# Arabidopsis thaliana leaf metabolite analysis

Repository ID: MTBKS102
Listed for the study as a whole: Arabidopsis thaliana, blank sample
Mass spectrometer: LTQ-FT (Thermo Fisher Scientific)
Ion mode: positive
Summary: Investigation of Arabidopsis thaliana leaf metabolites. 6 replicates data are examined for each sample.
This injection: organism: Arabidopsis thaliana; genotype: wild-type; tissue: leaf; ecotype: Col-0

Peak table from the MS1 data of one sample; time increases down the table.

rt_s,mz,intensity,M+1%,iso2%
1463,570.218,1.2e4,-,-
1464,497.224,2.5e4,-,-
1464,953.431,1.6e4,-,-
1465,309.004,9.8e3,-,-
1466,236.184,2.9e4,-,-
1467,409.183,1.8e4,-,-
1468,404.228,2.0e4,-,-
1468,249.206,1.8e4,-,-
1470,271.188,1.5e4,-,-
1471,249.207,1.6e4,-,-
1471,1123.624,2.9e4,-,-
1471,378.027,6.9e3,-,-
1472,611.287,9.2e3,-,-
1473,705.236,3.6e4,-,-
1475,609.264,9.7e3,-,-
1476,1101.644,1.0e4,-,-
1479,309.999,4.6e4,-,-
1481,540.947,1.5e4,-,-
1482,898.370,1.3e4,-,-
1482,810.387,1.0e4,-,-
1482,1125.628,9.6e3,-,-
1486,540.612,2.0e4,-,-
1486,311.001,1.1e4,-,-
1488,795.231,1.9e4,-,-
1488,379.038,1.6e4,-,-
1489,235.182,2.7e4,-,-
1490,409.111,2.8e4,-,-
1490,404.155,1.7e4,-,-
1492,1102.646,7.5e3,-,-
1493,236.184,2.1e4,-,-
1495,1101.641,8.6e3,-,-
1496,249.206,1.8e4,-,-
1498,271.188,1.4e4,-,-
1498,609.264,8.3e3,-,-
1499,575.173,8.9e3,-,-
1499,1125.629,7.8e3,-,-
1501,308.113,3.1e4,-,-
1502,953.423,1.8e4,-,-
1502,1079.441,1.5e4,-,-
1503,492.148,2.3e4,-,-
1505,404.155,3.5e4,-,-
1505,309.004,1.3e4,-,-
1507,1160.212,2.2e4,-,-
1511,236.184,3.5e4,-,-
1511,1101.644,6.8e3,-,-
1513,387.201,4.6e4,-,-
1513,404.228,3.9e4,-,-
1513,249.206,1.7e4,-,-
1513,1325.666,1.8e4,-,-
1513,609.290,1.7e4,-,-
1515,1325.811,2.5e4,-,-
1516,1325.380,2.8e4,-,-
1516,1160.337,2.5e4,-,-
1517,1140.655,1.4e4,-,-
1519,1159.960,2.3e4,-,-
1520,1159.835,2.5e4,-,-
1521,1325.524,2.9e4,-,-
1522,1325.237,1.6e4,-,-
1522,271.188,1.3e4,-,-
1523,1159.710,1.6e4,-,-
1524,810.388,7.4e3,-,-
1528,249.206,2.3e4,-,-
1528,611.160,1.9e4,-,-
1528,540.612,1.5e4,-,-
1529,988.306,1.2e4,-,-
1529,1101.641,8.9e3,77,-
1532,1139.652,1.7e4,-,-
1533,1343.350,3.2e4,64,-
1533,308.003,1.2e4,-,-
1533,378.028,5.5e3,-,-
1536,1345.360,1.1e4,-,-
1537,311.995,2.1e4,-,-
1537,310.000,1.3e4,-,-
1537,1140.653,1.0e4,-,-
1539,953.437,1.7e4,-,-
1539,376.042,1.6e4,-,-
1545,311.001,1.2e4,-,-
1545,376.031,6.6e3,-,-
1545,378.047,4.6e3,-,-
1546,271.188,1.5e4,-,-
1546,810.386,9.3e3,-,-
1547,1146.755,1.2e4,-,-
1552,378.028,7.5e3,-,-
1553,1147.758,1.1e4,-,-
1555,1101.644,1.1e4,-,-
1559,249.206,2.0e4,-,-
1561,1147.759,1.2e4,-,-
1566,714.188,1.4e4,-,-
1568,953.435,1.3e4,-,-
1570,331.129,2.9e4,-,-
1574,953.281,3.8e4,-,-
1574,309.004,1.0e4,-,-
1575,1139.652,1.5e4,70,-
1576,505.182,1.9e4,-,-
1576,1191.600,1.5e4,-,-
1577,953.882,1.4e4,-,-
1577,609.263,9.9e3,-,-
1578,953.080,3.5e4,-,-
1578,540.612,1.2e4,-,-
1579,953.482,3.6e4,-,-
1579,952.882,2.1e4,-,-
1579,507.161,1.6e4,-,-
1579,953.436,1.5e4,-,-
1580,249.207,1.4e4,-,-
1581,236.184,2.5e4,-,-
1581,794.402,1.8e4,-,-
1581,794.569,1.7e4,-,-
1581,378.039,1.4e4,-,-
1582,1191.348,1.8e4,-,-
1582,863.161,1.4e4,-,-
1587,558.052,3.8e4,-,-
1587,479.079,2.1e4,-,-
1588,1087.352,3.0e4,63,-
1588,1049.953,2.7e4,-,-
1588,974.179,2.3e4,-,-
1588,421.104,2.1e4,-,-
1588,899.177,2.2e4,-,-
1589,501.061,2.8e4,-,-
1589,1012.124,2.5e4,-,-
1590,1049.451,3.0e4,49,-
1590,237.069,2.2e4,-,-
1592,1120.730,1.3e4,-,-
1597,309.004,1.2e4,-,-
1598,249.206,1.9e4,-,-
1599,311.995,2.1e4,-,-
1600,609.290,1.5e4,-,-
1600,1125.629,9.3e3,-,-
1601,507.161,1.3e4,-,-
1602,956.285,1.4e4,-,-
1603,381.175,2.2e4,-,-
1603,311.996,1.7e4,-,-
1603,956.085,1.6e4,-,-
1603,271.188,1.5e4,-,-
1603,540.612,1.1e4,-,-
1604,774.246,1.2e4,-,-
1605,380.032,3.0e4,-,-
1607,249.206,1.9e4,-,-
1609,311.001,1.4e4,-,-
1609,1146.749,1.2e4,-,-
1610,967.288,4.6e4,-,-
1610,1139.652,1.3e4,-,-
1612,967.890,3.8e4,-,-
1613,806.408,3.3e4,-,-
1613,810.386,7.9e3,-,-
1614,811.919,2.0e4,-,-
1614,611.287,9.2e3,-,-
1615,235.182,3.3e4,-,-
1615,609.298,7.9e3,-,-
1616,1208.859,1.5e4,89,-
1616,806.074,1.3e4,-,-
1617,806.241,3.4e4,140,-
1617,806.741,2.7e4,-,-
1617,271.188,1.3e4,-,-
1618,968.090,3.1e4,-,-
1618,236.184,2.5e4,-,-
1618,1209.108,2.4e4,-,-
1619,344.160,1.6e4,-,-
1621,537.208,1.5e4,-,-
1624,953.425,1.5e4,-,-
1627,609.263,1.1e4,-,-
1629,617.148,3.8e4,-,-
1629,249.206,1.8e4,-,-
1630,378.039,1.1e4,-,-
1632,1120.729,1.6e4,-,-
1634,540.612,1.8e4,-,-
1634,1139.653,8.9e3,-,-
1638,249.206,2.6e4,-,-
1641,236.184,2.6e4,-,-
1643,683.207,1.7e4,-,-
1643,345.119,9.2e3,-,-
1644,1146.755,1.4e4,-,-
1647,236.184,2.6e4,-,-
1648,595.166,3.7e4,-,-
1650,625.176,3.5e4,-,-
1650,1140.653,1.3e4,-,-
1651,970.090,1.8e4,-,-
1651,970.492,2.1e4,-,-
1651,741.224,1.6e4,-,-
1651,540.612,1.4e4,-,-
1652,271.188,1.1e4,-,-
1653,218.102,1.7e4,-,-
1654,346.090,1.2e4,-,-
1654,609.264,1.1e4,-,-
1656,477.187,1.8e4,-,-
1658,970.694,1.5e4,-,-
1660,970.292,2.2e4,-,-
1661,507.161,2.4e4,-,-
1662,810.888,9.4e3,-,-
1665,540.244,2.0e4,-,-
1667,714.187,2.6e4,-,-
1668,236.184,3.1e4,-,-
1668,249.206,2.3e4,-,-
1669,540.947,1.2e4,-,-
1671,378.039,1.4e4,-,-
1674,249.206,2.1e4,-,-
1678,715.190,1.3e4,-,-
1682,307.995,5.5e3,-,-
1683,249.206,2.0e4,-,-
1683,880.360,1.8e4,-,-
1683,609.292,1.6e4,-,-
1683,889.452,2.1e4,-,-
1684,236.184,2.9e4,-,-
1684,1067.142,1.9e4,-,-
1685,1066.941,2.3e4,-,-
1685,1067.342,1.9e4,-,-
1687,611.161,1.8e4,-,-
1688,889.287,1.7e4,-,-
1688,611.288,1.2e4,-,-
1689,249.206,1.9e4,-,-
1689,953.430,1.4e4,-,-
1691,810.889,8.3e3,-,-
1694,309.999,4.4e4,-,-
1695,682.161,1.1e4,-,-
1697,1140.652,8.8e3,-,-
1702,609.264,9.9e3,-,-
1703,741.223,1.5e4,-,-
1704,376.031,7.1e3,-,-
1709,714.187,1.5e4,-,-
1709,1101.644,7.1e3,-,-
1710,311.995,2.3e4,-,-
1710,810.388,8.3e3,-,-
1711,249.206,1.9e4,-,-
1711,235.178,1.9e4,-,-
1711,611.287,8.6e3,-,-
1712,784.318,1.3e4,-,-
1715,1139.651,1.5e4,-,-
1718,378.039,1.3e4,-,-
1719,376.042,1.6e4,-,-
1721,307.996,7.1e3,-,-
1722,609.290,1.3e4,-,-
1726,309.004,1.3e4,-,-
1726,347.168,2.2e4,-,-
1727,1120.729,1.6e4,-,-
1728,342.212,1.9e4,-,-
1730,380.032,3.5e4,-,-
1730,236.184,3.0e4,-,-
1730,611.287,1.4e4,-,-
1730,607.265,8.1e3,-,-
1730,810.888,8.1e3,-,-
1732,311.995,2.3e4,-,-
1732,1146.752,1.2e4,-,-
1733,1140.654,1.3e4,-,-
1734,760.230,2.1e4,-,-
1736,540.612,1.4e4,-,-
1737,810.386,9.2e3,-,-
1738,376.031,6.3e3,-,-
1743,311.995,2.4e4,-,-
1743,783.311,1.5e4,-,-
1744,376.042,1.9e4,-,-
1746,249.206,1.9e4,-,-
1746,540.612,1.5e4,64,-
1746,1102.646,6.2e3,-,-
1747,810.887,1.1e4,-,-
1747,611.287,9.4e3,-,-
1749,503.191,2.2e4,-,-
1749,840.343,2.0e4,-,-
1749,412.218,1.2e4,-,-
1749,609.264,7.6e3,-,-
1750,538.228,2.7e4,-,-
1752,236.184,2.9e4,-,-
1754,249.206,2.1e4,-,-
1754,1120.730,1.4e4,-,-
1754,611.287,1.0e4,-,-
1754,380.036,7.0e3,-,-
1755,308.003,1.1e4,-,-
1757,714.188,2.3e4,-,-
1757,609.290,1.9e4,-,-
1758,473.202,2.3e4,-,-
1760,271.188,2.3e4,-,-
1760,953.440,2.2e4,-,-
1761,541.247,3.0e4,-,-
1761,249.206,1.8e4,-,-
1762,1123.362,3.1e4,77,-
1762,311.995,2.5e4,-,-
1762,601.153,2.3e4,-,-
1762,1062.455,2.1e4,-,-
1764,545.199,3.8e4,-,-
1764,378.039,2.1e4,-,-
1765,1067.410,1.7e4,-,-
1765,736.318,1.3e4,-,-
1767,249.206,2.3e4,-,-
1767,540.612,1.6e4,-,-
1773,512.206,2.4e4,-,-
1778,235.192,7.0e3,-,-
1778,1139.651,1.6e4,-,-
1778,611.287,9.5e3,-,-
1778,1101.642,7.6e3,-,-
1779,376.042,1.6e4,-,-
1781,249.206,2.1e4,-,-
1781,609.181,1.6e4,-,-
1783,236.185,8.4e3,-,-
1785,1120.728,9.7e3,-,-
1786,609.290,1.8e4,-,-
1786,540.947,1.5e4,-,-
1786,1125.629,9.3e3,-,-
1786,1140.655,8.8e3,-,-
1787,609.264,9.6e3,-,-
1788,309.004,9.6e3,-,-
1789,236.184,2.9e4,-,-
1790,1146.753,1.3e4,-,-
1793,799.339,2.9e4,-,-
1793,311.995,2.5e4,-,-
1793,810.387,9.1e3,-,-
1794,811.919,2.3e4,-,-
1794,308.003,1.4e4,-,-
1794,540.612,1.2e4,-,-
1798,818.412,8.5e3,-,-
1799,395.191,1.4e4,-,-
1799,1120.729,9.2e3,-,-
1804,236.184,2.5e4,-,-
1804,309.993,9.1e3,-,-
1804,609.264,8.2e3,-,-
1805,540.947,1.7e4,-,-
1806,611.287,1.0e4,-,-
1812,341.087,1.3e4,-,-
1812,378.039,1.1e4,-,-
1813,395.191,2.7e4,-,-
1814,953.439,1.8e4,-,-
1815,1139.652,1.3e4,-,-
1815,1125.629,8.3e3,-,-
1816,1146.753,1.1e4,-,-
1816,378.028,8.0e3,-,-
1819,236.184,2.2e4,-,-
1820,235.182,3.5e4,-,-
1820,235.184,9.0e3,-,-
1820,412.218,7.9e3,-,-
1821,379.038,2.0e4,-,-
1821,378.039,1.4e4,-,-
1822,374.145,2.2e4,-,-
1825,668.218,1.9e4,-,-
1826,1120.730,1.1e4,-,-
1830,558.052,2.3e4,-,-
1830,1101.643,8.8e3,-,-
1830,378.028,8.7e3,-,-
1830,496.105,1.9e4,-,-
1831,236.184,2.6e4,-,-
1831,271.188,1.9e4,-,-
1831,1049.952,1.8e4,-,-
1832,808.545,2.5e4,-,-
1832,540.612,2.1e4,-,-
1834,808.797,2.8e4,-,-
1834,1077.725,2.4e4,-,-
1835,1139.648,1.2e4,-,-
1836,924.483,3.8e4,-,-
1836,1077.558,2.1e4,195,-
1839,1078.061,3.6e4,-,-
1840,1120.730,1.6e4,-,-
1840,923.766,3.4e4,-,-
1840,808.922,1.8e4,-,-
1841,1319.450,4.0e4,57,-
1841,236.184,2.8e4,-,-
1841,249.206,2.1e4,-,-
1842,378.039,1.1e4,-,-
1842,1102.648,7.2e3,-,-
1843,409.077,3.8e4,-,-
1844,1165.499,2.9e4,115,-
1844,1459.293,2.6e4,-,-
1844,1025.506,2.2e4,-,-
1844,1358.297,1.6e4,-,-
1845,1078.228,2.5e4,-,-
1845,728.180,2.0e4,-,-
1845,668.218,1.7e4,-,-
1846,379.566,1.4e4,-,-
1849,1078.393,1.8e4,-,-
1849,308.003,1.8e4,-,-
1849,540.612,1.7e4,-,-
1850,1139.649,1.6e4,-,-
1850,249.206,2.1e4,-,-
1851,1077.558,2.1e4,-,-
1851,1102.647,7.0e3,-,-
1857,1443.324,1.3e4,-,-
1857,271.188,1.2e4,-,-
1859,811.919,1.7e4,-,-
1860,1357.295,1.7e4,-,-
1860,409.077,4.1e4,-,-
1861,379.566,2.0e4,-,-
1862,517.134,2.2e4,-,-
1862,1149.487,2.0e4,137,-
1863,1287.423,3.0e4,-,-
1863,1379.275,2.9e4,77,-
1863,249.206,1.5e4,-,-
1863,309.004,1.4e4,-,-
1863,540.946,1.2e4,-,-
1865,371.206,2.1e4,-,-
1865,1139.652,1.0e4,-,-
1866,376.041,2.0e4,-,-
1870,236.184,2.7e4,-,-
1870,552.207,2.6e4,-,-
1870,249.206,1.6e4,-,-
1871,271.188,1.6e4,-,-
1875,540.947,1.1e4,-,-
1877,376.041,2.3e4,-,-
1878,524.176,4.1e4,-,-
1878,249.206,2.3e4,-,-
1878,373.128,2.1e4,-,-
1879,953.425,2.1e4,-,-
1880,1408.403,1.6e4,-,-
1880,525.087,4.2e4,-,-
1880,1443.326,1.8e4,-,-
1881,545.129,3.0e4,-,-
